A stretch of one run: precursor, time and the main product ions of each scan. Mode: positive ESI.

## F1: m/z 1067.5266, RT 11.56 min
162.907 73
244.202 50
288.016 49
355.067 104
557.150 53
612.248 47
614.174 99
616.175 999
617.015 54
617.179 480
618.179 132
619.184 65
657.189 48
742.140 45

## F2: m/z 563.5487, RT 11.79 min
163.140 51
167.181 67
184.168 66
191.177 55
247.247 69
265.254 52
266.253 61
281.295 72
282.279 999
283.278 260
299.301 88
310.137 51
310.315 78
545.138 56

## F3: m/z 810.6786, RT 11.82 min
92.065 101
121.063 103
165.029 140
181.231 103
183.806 124
184.072 999
252.260 111
264.267 122
290.094 103
297.029 101
348.110 103
353.258 97
355.065 109
769.006 101

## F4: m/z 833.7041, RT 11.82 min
104.105 53
124.996 59
184.072 999
185.076 88
253.271 55
263.002 59
264.268 138
271.978 53
604.404 66
650.620 52
791.544 54
812.694 52
831.699 150
833.716 63

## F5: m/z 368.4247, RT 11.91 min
149.134 160
184.077 297
187.863 105
192.225 121
229.118 158
241.090 158
249.012 112
251.083 153
275.989 118
326.669 130
329.214 135
341.866 137
366.186 132
368.426 999

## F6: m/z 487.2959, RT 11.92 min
115.956 127
195.122 84
263.047 999
264.041 84
273.005 104
319.107 530
320.109 276
375.170 555
376.172 313
377.335 93
407.196 122
431.236 965
432.235 286
487.295 417

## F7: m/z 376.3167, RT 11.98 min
136.082 126
147.066 102
157.136 87
165.019 130
184.818 97
239.029 65
271.307 104
311.834 80
329.070 93
347.954 72
356.077 95
374.306 69
374.368 97
376.317 999

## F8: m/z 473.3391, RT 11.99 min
147.115 97
153.066 70
158.159 84
251.045 999
252.049 129
292.071 74
307.105 406
308.117 96
353.999 88
363.171 559
364.175 172
419.236 509
420.233 82
473.337 721

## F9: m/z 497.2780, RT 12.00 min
143.058 104
143.146 104
147.044 92
151.110 92
156.984 114
204.146 138
223.113 98
266.281 98
307.301 182
339.149 104
423.285 94
443.863 142
465.333 118
497.277 999

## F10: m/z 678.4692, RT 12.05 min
105.058 81
121.100 119
123.072 94
140.022 99
160.057 109
181.086 97
184.072 999
185.075 260
329.315 89
399.121 79
412.177 81
535.486 79
537.525 87
678.466 643

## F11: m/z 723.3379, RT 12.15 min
184.077 341
229.745 83
246.097 109
260.988 98
323.139 214
401.208 99
423.189 190
424.229 83
437.320 95
451.359 82
479.305 85
498.266 86
720.536 105
723.339 999

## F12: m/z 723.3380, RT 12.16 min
184.072 96
189.028 125
245.098 64
257.168 41
317.065 40
323.134 80
324.143 62
401.208 47
402.210 58
423.195 92
424.205 46
449.341 61
479.303 39
723.339 999

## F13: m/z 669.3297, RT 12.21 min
148.061 179
181.024 573
189.030 227
204.119 203
227.051 315
283.110 175
313.115 311
315.781 158
323.354 138
369.179 747
370.187 185
383.194 142
651.432 138
669.331 999

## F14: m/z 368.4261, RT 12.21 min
98.983 99
160.974 85
225.080 88
240.146 92
261.251 97
273.068 76
298.253 81
323.157 79
324.328 85
325.326 85
349.298 104
350.305 81
355.064 92
368.424 999

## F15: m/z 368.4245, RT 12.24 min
47.990 73
109.101 75
111.123 64
124.122 70
126.005 88
149.093 79
174.960 64
194.201 72
209.020 69
269.251 73
313.187 84
324.325 60
352.291 96
368.424 999

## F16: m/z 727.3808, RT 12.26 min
125.021 153
184.072 999
186.075 193
264.109 157
280.266 141
313.122 247
369.180 227
393.049 144
542.481 150
557.210 171
585.522 180
587.531 144
722.543 144
727.379 198

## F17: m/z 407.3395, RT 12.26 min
109.112 109
185.116 93
192.046 74
192.154 74
229.118 90
265.266 72
277.948 81
323.014 75
339.266 81
363.259 72
368.418 78
380.954 87
390.141 91
407.340 999

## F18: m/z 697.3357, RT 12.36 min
147.118 63
239.044 50
337.023 119
393.084 168
449.151 50
525.179 93
526.183 82
581.241 190
582.246 101
637.302 602
638.308 175
659.286 999
659.441 49
660.288 301

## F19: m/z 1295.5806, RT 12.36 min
521.458 135
523.474 107
536.986 109
556.596 113
637.302 222
638.305 168
654.316 208
657.826 133
659.289 999
659.882 109
660.289 396
660.459 138
661.299 168
1295.581 208

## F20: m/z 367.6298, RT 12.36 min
95.084 704
107.088 885
130.124 863
133.100 999
145.101 818
161.127 760
184.068 659
243.205 749
269.173 806
279.102 636
305.283 818
319.153 659
324.318 942
327.337 897

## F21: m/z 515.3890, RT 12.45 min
127.103 136
141.068 136
184.915 144
198.107 127
211.189 134
221.137 127
262.081 152
314.264 121
367.327 150
473.336 286
474.334 146
474.437 117
512.509 119
515.386 999

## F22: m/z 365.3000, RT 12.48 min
102.092 52
119.087 44
130.069 49
139.131 43
156.096 53
212.845 69
287.874 53
292.132 41
301.071 49
305.311 44
310.161 44
344.020 43
363.284 70
365.301 999

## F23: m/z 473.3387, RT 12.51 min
120.931 116
133.090 126
154.174 126
178.116 114
179.067 118
188.103 108
209.077 114
209.166 108
213.056 108
251.043 165
289.103 100
307.109 116
359.201 135
473.333 999

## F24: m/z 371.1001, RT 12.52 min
109.098 262
119.087 187
161.131 214
243.208 185
285.006 999
286.011 191
299.059 202
355.066 895
356.071 317
357.066 254
368.385 187
368.424 548
369.351 415
369.430 317

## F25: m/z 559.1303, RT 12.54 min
225.040 75
226.044 84
227.036 76
283.040 73
286.011 62
295.250 51
300.062 68
301.058 55
357.076 54
371.105 64
372.102 54
374.099 105
556.531 94
559.130 999

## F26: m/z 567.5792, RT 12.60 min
124.086 55
252.140 45
263.192 54
281.291 118
282.279 328
283.284 98
284.294 999
285.297 249
286.304 81
299.306 73
309.320 82
310.311 162
423.382 50
565.562 203

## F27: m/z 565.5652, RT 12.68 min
141.063 143
204.828 164
265.283 150
282.279 999
283.278 353
292.262 147
299.304 222
309.323 140
310.310 559
311.309 220
421.128 152
485.385 138
563.545 190
565.562 730

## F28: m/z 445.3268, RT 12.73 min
173.038 89
187.074 124
199.077 138
213.147 158
223.063 117
233.189 90
252.111 79
324.986 83
374.709 111
393.163 79
430.273 90
443.306 97
443.339 87
445.329 999

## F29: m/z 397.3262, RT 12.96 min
91.053 161
139.146 168
171.978 149
175.010 149
189.088 144
203.178 149
213.972 147
264.263 317
293.231 161
326.985 161
328.817 140
377.273 142
380.318 149
397.325 999

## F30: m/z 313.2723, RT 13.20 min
127.145 161
131.084 184
133.926 171
134.106 174
146.091 205
209.220 174
223.059 238
233.863 184
238.003 161
258.217 174
267.723 164
292.091 214
311.282 208
313.273 999

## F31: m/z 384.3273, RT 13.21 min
97.030 87
97.099 62
109.099 58
142.014 83
157.013 76
209.137 61
273.222 57
301.288 57
313.130 67
364.346 74
366.421 64
367.152 56
382.287 72
384.327 999

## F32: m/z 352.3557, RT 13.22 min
104.104 41
117.957 47
166.057 51
170.155 76
184.073 92
193.196 41
203.141 51
239.238 64
264.266 73
265.261 42
312.321 43
313.288 54
331.304 171
352.356 999

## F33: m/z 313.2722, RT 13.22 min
107.085 157
136.903 143
153.058 133
201.058 151
206.952 157
213.111 130
240.244 191
241.985 146
257.253 141
271.172 149
272.168 133
299.059 141
310.308 159
313.272 999

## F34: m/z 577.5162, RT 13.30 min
56.071 161
155.034 161
186.077 166
191.003 158
191.174 156
207.034 172
223.059 239
225.044 416
226.042 250
264.264 183
536.341 158
561.474 242
565.093 207
577.512 999

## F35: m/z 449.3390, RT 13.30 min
109.099 187
114.090 355
119.083 226
161.137 242
173.059 224
187.072 636
188.079 291
197.094 187
225.089 435
225.125 228
235.113 224
253.128 234
259.007 176
449.338 999

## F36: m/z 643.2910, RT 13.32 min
121.017 18
197.073 19
227.140 20
253.135 19
301.209 20
309.336 17
338.340 19
391.135 21
489.501 17
570.612 19
584.441 17
601.475 19
637.549 21
643.291 999

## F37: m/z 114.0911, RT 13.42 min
57.324 51
63.279 120
76.224 135
100.512 154
101.008 127
114.090 999

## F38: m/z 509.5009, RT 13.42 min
183.210 291
226.219 276
253.261 307
254.247 687
255.249 129
256.260 180
271.269 122
281.289 322
282.279 635
283.275 177
299.299 168
381.328 113
489.804 200
509.498 999

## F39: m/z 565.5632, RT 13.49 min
133.086 170
243.912 161
272.982 156
281.297 320
282.276 378
309.324 163
310.309 999
310.354 254
425.400 591
522.323 175
548.404 175
555.981 163
563.457 159
565.564 490

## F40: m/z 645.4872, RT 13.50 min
148.121 115
177.069 122
186.145 115
198.068 120
199.076 168
264.265 149
276.947 125
281.184 111
420.189 113
448.323 193
507.464 207
602.484 120
632.631 125
645.492 999

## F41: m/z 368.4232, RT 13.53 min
116.966 36
149.982 37
159.012 35
167.086 36
223.077 35
231.002 43
250.967 56
268.972 42
285.011 97
296.292 37
299.064 38
355.067 203
356.070 55
368.422 999

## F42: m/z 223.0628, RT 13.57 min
111.118 256
112.080 220
115.962 260
151.022 391
152.022 230
155.020 230
191.001 937
196.970 260
207.030 827
209.012 999
210.010 278
211.010 311
214.763 282
223.062 845

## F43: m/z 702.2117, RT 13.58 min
184.072 269
223.063 590
225.044 378
285.009 341
299.060 526
355.068 624
356.071 261
359.028 300
371.100 999
372.099 394
429.086 326
445.118 590
446.121 272
563.538 309

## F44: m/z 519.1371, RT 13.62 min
149.043 439
167.055 341
207.031 231
223.062 655
225.042 520
226.045 214
281.051 317
282.052 255
299.060 999
300.060 357
344.974 164
415.038 328
503.104 253
504.114 177

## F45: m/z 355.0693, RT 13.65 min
116.106 180
144.854 126
158.156 232
175.091 131
209.753 115
284.293 999
284.950 169
285.011 171
285.301 313
311.686 113
336.336 148
338.340 121
353.357 207
355.067 115

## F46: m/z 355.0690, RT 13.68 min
111.114 224
146.105 208
159.168 251
186.997 231
187.196 201
275.246 185
284.292 999
285.296 755
286.297 168
296.994 198
322.314 178
323.990 171
353.269 247
355.066 485

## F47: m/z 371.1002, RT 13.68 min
149.046 245
250.972 176
265.018 144
266.997 324
268.978 578
285.008 727
286.007 346
287.007 253
299.059 357
355.069 999
356.068 175
357.066 165
368.421 802
369.427 376

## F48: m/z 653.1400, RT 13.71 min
252.267 188
253.263 103
264.268 999
265.271 169
282.277 285
283.278 99
292.291 96
429.092 69
470.367 70
614.627 81
632.632 600
633.635 308
634.635 112
635.645 74

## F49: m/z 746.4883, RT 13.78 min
184.072 70
299.062 65
301.065 76
383.138 81
439.199 189
495.264 689
496.266 131
551.326 417
552.330 67
607.386 158
608.397 94
663.451 999
664.453 458
665.459 145

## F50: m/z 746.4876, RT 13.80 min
239.094 73
299.057 105
301.056 68
439.204 387
440.203 97
495.263 833
496.269 248
551.326 389
552.330 159
607.385 210
608.393 69
663.450 999
664.459 407
665.463 163

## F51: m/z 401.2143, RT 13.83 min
91.053 169
115.962 187
262.046 391
264.043 208
291.086 153
329.041 228
352.675 999
353.180 305
353.677 568
360.185 210
374.695 254
376.994 153
389.703 305
399.316 177

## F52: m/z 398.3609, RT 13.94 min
115.961 128
117.960 135
126.955 132
192.989 126
333.163 130
340.355 999
340.397 200
341.357 202
342.020 130
359.992 152
362.342 135
378.005 130
396.347 259
396.420 130

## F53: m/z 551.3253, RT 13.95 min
193.018 183
251.044 291
306.142 159
327.075 999
328.077 324
383.138 697
383.187 199
384.141 168
439.198 774
440.410 280
495.265 889
497.257 187
507.990 176
551.323 494

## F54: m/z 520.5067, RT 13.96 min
223.062 322
225.043 217
252.268 148
264.267 999
265.270 240
281.052 181
282.279 172
297.074 157
299.061 340
326.968 133
341.018 110
381.325 115
503.104 118
520.502 583

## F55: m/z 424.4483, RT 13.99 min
109.105 45
116.106 34
130.126 31
141.013 32
144.151 35
145.160 40
158.927 33
159.005 32
256.262 175
323.846 33
361.264 32
366.372 73
395.766 53
424.448 999

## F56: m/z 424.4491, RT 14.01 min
109.016 30
128.072 40
130.122 29
147.041 27
184.108 32
186.212 26
205.921 26
256.261 154
256.296 27
257.265 42
258.064 29
372.101 33
418.418 27
424.449 999

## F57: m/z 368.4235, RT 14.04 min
135.117 57
151.148 62
237.087 48
237.216 46
245.981 46
265.251 46
266.997 141
267.995 62
285.008 104
300.078 49
349.341 60
355.068 195
366.371 189
368.423 999

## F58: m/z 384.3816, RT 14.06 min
95.086 92
137.129 159
153.124 155
153.940 80
157.108 90
178.979 79
181.196 145
227.145 79
231.822 79
296.305 80
332.337 89
366.374 454
382.398 93
384.379 999

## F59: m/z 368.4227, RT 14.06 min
100.076 45
135.118 45
145.098 45
148.118 50
148.977 45
159.005 46
250.969 49
266.998 96
268.973 67
285.010 114
324.820 50
355.066 210
366.367 90
368.423 999

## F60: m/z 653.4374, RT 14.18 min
105.068 178
252.271 148
264.267 999
265.270 241
282.277 258
292.295 83
310.312 65
341.010 77
614.615 89
632.630 451
633.630 321
634.637 130
650.511 64
653.431 121

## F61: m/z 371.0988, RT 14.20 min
266.998 236
268.980 292
270.972 107
280.948 99
281.053 117
285.007 377
287.007 188
299.060 122
355.067 999
355.120 102
356.067 264
357.063 180
368.421 717
369.428 458

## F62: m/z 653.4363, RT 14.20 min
214.157 55
252.268 84
253.305 52
264.268 999
265.268 363
282.276 100
283.276 87
292.299 103
614.618 53
615.629 70
632.627 438
633.634 390
634.638 155
635.636 61

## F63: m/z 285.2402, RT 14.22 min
115.963 221
192.874 399
202.865 330
210.883 225
215.888 273
228.890 359
243.883 631
244.885 240
245.877 335
251.904 249
261.893 999
263.890 272
279.904 251
285.239 380

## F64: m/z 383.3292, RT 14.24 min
95.043 70
109.100 73
137.097 72
163.110 66
163.147 72
175.107 114
193.188 64
248.240 75
323.271 66
340.349 61
361.774 73
366.386 65
381.331 94
383.329 999

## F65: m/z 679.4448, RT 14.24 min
207.032 201
239.092 209
264.276 301
282.281 205
292.299 365
429.089 460
451.204 213
493.247 369
494.251 409
549.309 321
605.360 243
660.666 431
661.667 295
679.441 999

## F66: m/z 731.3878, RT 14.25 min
184.073 110
221.020 999
222.026 133
239.108 76
285.237 144
359.021 83
429.080 181
431.084 91
449.334 75
461.096 130
463.114 138
589.552 123
590.562 72
731.385 95

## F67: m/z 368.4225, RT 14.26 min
131.082 80
175.149 78
185.140 88
225.044 110
247.239 135
266.997 158
269.009 86
285.010 269
299.060 95
349.349 82
355.069 437
356.070 93
366.365 86
368.424 999

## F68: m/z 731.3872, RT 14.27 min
184.071 151
221.020 999
222.023 203
239.030 86
263.066 74
291.266 76
430.087 82
449.332 74
463.110 77
487.307 86
488.321 106
489.330 84
589.548 123
590.549 72

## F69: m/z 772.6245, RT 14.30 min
98.108 144
139.075 137
223.065 139
252.262 304
264.265 999
266.274 137
267.030 125
282.279 144
283.271 133
292.291 201
329.148 140
592.564 228
754.611 285
755.620 283

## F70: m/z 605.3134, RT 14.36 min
147.116 318
215.141 294
223.053 767
225.042 281
225.067 263
241.065 200
272.202 196
279.113 862
280.120 228
335.179 500
343.080 334
399.147 210
602.488 185
605.311 999

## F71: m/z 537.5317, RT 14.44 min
225.045 149
256.262 176
264.267 356
281.290 270
282.278 999
283.282 226
299.058 244
299.301 241
318.788 335
453.775 141
469.996 142
471.793 281
489.807 559
537.531 815

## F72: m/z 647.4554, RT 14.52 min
183.203 164
264.267 470
281.189 197
282.275 197
385.244 166
419.000 166
535.333 599
536.356 206
591.395 241
623.503 225
628.593 262
632.630 463
633.622 168
647.452 999

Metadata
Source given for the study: mixed oral bacterial isolates
Instrument: maXis
Preparation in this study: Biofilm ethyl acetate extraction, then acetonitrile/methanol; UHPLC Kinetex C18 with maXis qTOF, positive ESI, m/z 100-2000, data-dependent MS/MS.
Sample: material: biofilm extract; medium: SHI medium with sucrose
Data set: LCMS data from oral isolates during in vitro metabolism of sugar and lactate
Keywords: oral bacteria
